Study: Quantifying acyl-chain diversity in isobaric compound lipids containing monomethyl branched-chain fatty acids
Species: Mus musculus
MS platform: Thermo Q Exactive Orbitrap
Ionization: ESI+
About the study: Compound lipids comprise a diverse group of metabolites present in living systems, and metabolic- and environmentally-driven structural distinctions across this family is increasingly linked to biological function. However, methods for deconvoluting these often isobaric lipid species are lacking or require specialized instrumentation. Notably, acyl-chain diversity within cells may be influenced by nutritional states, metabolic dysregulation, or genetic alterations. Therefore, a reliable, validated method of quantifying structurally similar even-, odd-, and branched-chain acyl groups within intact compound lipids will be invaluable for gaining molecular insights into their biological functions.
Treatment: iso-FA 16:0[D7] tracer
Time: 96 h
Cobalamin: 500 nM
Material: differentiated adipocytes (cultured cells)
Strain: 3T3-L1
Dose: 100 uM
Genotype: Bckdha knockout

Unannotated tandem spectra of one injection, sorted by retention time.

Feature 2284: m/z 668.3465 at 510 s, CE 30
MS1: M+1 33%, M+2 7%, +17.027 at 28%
{"mz": [92.0106, 105.8676, 120.8480, 191.0399, 352.1576, 396.0873, 504.2992, 525.1807, 581.2441, 637.2977], "rel_int": [41, 28, 28, 28, 27, 28, 31, 54, 100, 28]}

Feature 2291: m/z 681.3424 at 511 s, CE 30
{"mz": [65.3668, 69.5238, 73.8508, 92.0081, 102.9482, 591.4577], "rel_int": [64, 70, 71, 100, 72, 83]}

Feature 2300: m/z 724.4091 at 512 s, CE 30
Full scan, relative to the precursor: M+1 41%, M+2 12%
{"mz": [68.0950, 88.1117, 260.2197, 309.1665, 387.9319, 457.1048, 468.5392, 517.2155, 594.4979, 624.9005], "rel_int": [2, 100, 2, 2, 2, 2, 2, 2, 2, 2]}

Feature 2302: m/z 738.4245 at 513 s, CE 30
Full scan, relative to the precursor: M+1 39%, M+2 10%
{"mz": [60.0808, 92.0066, 92.0122, 93.9968, 102.1275, 238.1613, 334.9878, 399.8605, 564.0593], "rel_int": [3, 2, 2, 1, 100, 1, 1, 1, 2]}

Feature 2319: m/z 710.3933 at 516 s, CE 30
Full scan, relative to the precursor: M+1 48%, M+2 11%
{"mz": [74.0963, 81.0709, 92.0061, 92.0112, 132.8762, 364.1180, 404.7737], "rel_int": [100, 4, 6, 6, 4, 5, 5]}

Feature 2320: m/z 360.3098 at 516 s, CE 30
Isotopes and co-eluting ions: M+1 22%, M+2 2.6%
{"mz": [52.9222, 64.9075, 92.0103, 214.9771], "rel_int": [52, 59, 100, 79]}

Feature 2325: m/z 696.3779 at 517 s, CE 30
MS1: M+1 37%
{"mz": [60.0809, 92.0115, 109.9091, 138.8640, 310.7576, 315.3563, 390.8209, 594.6269, 620.9400, 633.6191], "rel_int": [100, 8, 8, 10, 9, 9, 9, 10, 10, 10]}

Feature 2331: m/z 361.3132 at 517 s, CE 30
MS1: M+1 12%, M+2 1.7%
{"mz": [50.5924, 89.8155, 92.7525, 98.0375, 113.3822, 137.4385, 143.7219, 178.7610, 245.5483, 342.5267], "rel_int": [67, 72, 68, 79, 83, 67, 74, 81, 100, 83]}

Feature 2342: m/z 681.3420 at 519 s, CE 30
{"mz": [92.0079, 201.7815, 248.1781, 251.9490], "rel_int": [100, 84, 81, 90]}

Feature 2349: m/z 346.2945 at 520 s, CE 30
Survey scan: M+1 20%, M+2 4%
{"mz": [59.3446, 63.7062, 64.2389, 68.0114, 79.8069, 80.3694, 256.0277, 256.5489, 271.4512], "rel_int": [73, 74, 91, 95, 91, 87, 90, 100, 99]}

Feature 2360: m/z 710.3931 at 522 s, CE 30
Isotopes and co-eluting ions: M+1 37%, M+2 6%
{"mz": [50.9224, 60.1435, 74.0961, 87.7623, 88.8370, 92.0110, 118.7962, 271.6141], "rel_int": [5, 6, 100, 6, 7, 7, 6, 7]}

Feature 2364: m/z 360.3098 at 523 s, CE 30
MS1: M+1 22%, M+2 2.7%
{"mz": [59.0255, 59.9040, 92.0087, 120.0219, 135.8539, 178.1911], "rel_int": [73, 81, 97, 100, 97, 99]}

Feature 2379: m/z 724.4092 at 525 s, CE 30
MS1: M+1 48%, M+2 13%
{"mz": [88.1117, 92.0085, 96.9623, 102.9459, 118.0873, 178.1708, 213.8606, 504.7070, 527.3398, 569.8713], "rel_int": [100, 3, 2, 3, 3, 3, 3, 3, 4, 3]}

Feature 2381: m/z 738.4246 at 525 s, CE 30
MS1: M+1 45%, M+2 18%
{"mz": [60.0808, 73.9748, 92.0104, 100.0647, 102.1275, 112.9352, 121.9254, 491.2083, 493.7155, 611.6113], "rel_int": [5, 2, 4, 2, 100, 2, 3, 3, 3, 3]}

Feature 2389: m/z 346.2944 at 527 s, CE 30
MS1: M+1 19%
{"mz": [55.6193, 106.7406, 132.7097, 184.3667, 203.1282, 209.1812], "rel_int": [54, 65, 76, 80, 100, 74]}

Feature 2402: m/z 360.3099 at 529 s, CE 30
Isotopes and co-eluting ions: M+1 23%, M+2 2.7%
{"mz": [50.0306, 92.0106, 159.9427], "rel_int": [46, 100, 57]}

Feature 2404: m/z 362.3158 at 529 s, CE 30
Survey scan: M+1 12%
{"mz": [92.0093, 134.1488, 242.8570, 246.2705, 249.7226, 358.4065], "rel_int": [86, 80, 92, 96, 100, 96]}

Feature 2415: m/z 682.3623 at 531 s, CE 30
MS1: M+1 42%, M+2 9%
{"mz": [92.0103, 259.0374, 425.0063, 517.1260, 525.1801, 581.2416, 605.6013, 637.3033], "rel_int": [29, 21, 23, 22, 43, 100, 24, 26]}

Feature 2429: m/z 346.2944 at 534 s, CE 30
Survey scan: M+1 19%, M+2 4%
{"mz": [67.9769, 80.9477, 88.9169, 312.9510, 337.7705], "rel_int": [78, 96, 93, 100, 99]}

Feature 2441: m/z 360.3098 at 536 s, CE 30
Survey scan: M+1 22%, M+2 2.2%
{"mz": [60.0378, 92.0091, 119.0745, 179.1559, 260.1967, 289.3357, 328.9985, 343.7195, 355.9160], "rel_int": [71, 95, 75, 82, 91, 81, 83, 90, 100]}

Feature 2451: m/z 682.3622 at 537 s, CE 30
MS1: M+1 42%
{"mz": [92.0085, 114.1211, 134.0604, 218.1311, 269.2929, 581.2382], "rel_int": [96, 81, 75, 79, 100, 90]}

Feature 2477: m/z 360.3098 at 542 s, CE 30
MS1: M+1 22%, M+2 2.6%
{"mz": [92.0099, 96.0962, 182.9261, 269.7457], "rel_int": [97, 97, 92, 100]}

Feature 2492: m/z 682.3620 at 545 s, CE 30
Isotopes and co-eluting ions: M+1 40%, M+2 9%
{"mz": [128.0772, 215.0413, 215.1028, 417.2170, 470.8182], "rel_int": [77, 80, 70, 79, 100]}

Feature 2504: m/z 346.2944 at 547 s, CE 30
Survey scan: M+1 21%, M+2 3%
{"mz": [69.9034, 80.9481, 92.0086, 235.0554], "rel_int": [71, 100, 97, 89]}

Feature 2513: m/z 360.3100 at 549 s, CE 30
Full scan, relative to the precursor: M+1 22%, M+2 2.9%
{"mz": [50.5550, 59.1066, 60.6634, 77.3152, 86.8253, 117.8079, 177.3675, 192.7651, 231.0102, 234.5435], "rel_int": [82, 83, 79, 93, 100, 84, 99, 89, 86, 92]}

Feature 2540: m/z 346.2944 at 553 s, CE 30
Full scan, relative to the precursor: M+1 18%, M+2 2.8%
{"mz": [59.9876, 71.9712, 88.0124, 102.0250], "rel_int": [84, 100, 92, 90]}

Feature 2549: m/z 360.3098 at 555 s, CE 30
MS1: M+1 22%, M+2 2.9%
{"mz": [82.0813, 91.9827, 134.1122, 140.8299, 278.1557, 297.6946, 311.6668], "rel_int": [74, 92, 85, 74, 76, 80, 100]}

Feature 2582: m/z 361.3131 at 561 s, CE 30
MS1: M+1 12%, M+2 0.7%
{"mz": [92.0103, 103.9517, 174.0983, 272.2306], "rel_int": [100, 50, 54, 60]}

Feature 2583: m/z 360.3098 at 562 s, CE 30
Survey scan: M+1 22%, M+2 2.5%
{"mz": [77.9962, 88.9571, 92.0093, 161.9869, 208.8249], "rel_int": [87, 95, 82, 90, 100]}

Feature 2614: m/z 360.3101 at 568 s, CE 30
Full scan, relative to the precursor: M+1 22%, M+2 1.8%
{"mz": [60.3046, 120.6919, 127.4077, 293.6204, 355.3830], "rel_int": [69, 91, 74, 75, 100]}
